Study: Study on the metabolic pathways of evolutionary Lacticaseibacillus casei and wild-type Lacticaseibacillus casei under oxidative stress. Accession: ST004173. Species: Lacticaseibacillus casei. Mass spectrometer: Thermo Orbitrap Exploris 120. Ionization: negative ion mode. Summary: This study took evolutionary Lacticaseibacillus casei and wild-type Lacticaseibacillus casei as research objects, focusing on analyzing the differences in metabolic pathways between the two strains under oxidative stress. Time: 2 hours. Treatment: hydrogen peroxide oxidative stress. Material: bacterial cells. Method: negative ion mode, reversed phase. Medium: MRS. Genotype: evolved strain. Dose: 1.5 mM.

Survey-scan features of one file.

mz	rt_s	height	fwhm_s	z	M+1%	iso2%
345.228	245	1.1e6	4	1	21	-
556.279	245	6.2e5	2	1	33	-
149.061	245	4.5e5	2	-	-	-
217.018	246	6.8e5	3	1	10	-
243.124	246	6.0e5	2	1	14	-
271.167	246	1.1e6	7	-	-	-
570.294	246	6.6e5	2	1	32	-
285.182	246	6.1e5	4	1	13	-
131.035	246	5.8e5	14	-	-	-
101.024	247	1.4e6	2	-	-	-
229.108	247	4.6e5	2	1	13	-
745.358	247	3.5e6	2	1	47	10
116.929	247	6.0e5	5	-	-	-
213.889	248	4.7e5	30	-	-	-
156.103	248	9.0e5	3	1	8	-
217.062	249	5.5e5	2	1	14	-
117.019	249	1.2e6	3	-	-	-
91.004	249	1.6e6	3	-	-	-
101.024	249	1.4e6	3	-	-	-
129.019	250	1.2e6	121	-	-	-
117.019	250	1.3e6	8	-	-	-
96.970	250	7.8e5	8	-	-	-
243.135	250	5.7e5	4	1	12	-
116.051	250	2.2e6	2	-	-	-
178.051	250	2.2e6	2	-	-	-
413.892	250	2.2e6	2	1	17	88
289.028	250	2.1e6	2	1	14	26
507.109	250	1.7e6	2	1	39	8
101.024	250	1.5e6	2	-	-	-
200.129	250	1.4e6	3	1	11	-
215.033	250	6.4e5	36	1	10	-
417.886	250	5.9e5	2	1	16	-
302.916	250	5.9e5	2	1	13	54
413.029	250	5.0e5	2	1	17	38
275.129	250	6.8e5	2	1	20	-
112.999	250	5.8e5	15	-	-	-
105.019	250	4.8e5	1	-	-	-
197.022	251	5.0e5	32	-	-	-
223.029	251	5.0e5	2	-	-	-
299.234	251	4.5e5	2	1	21	-
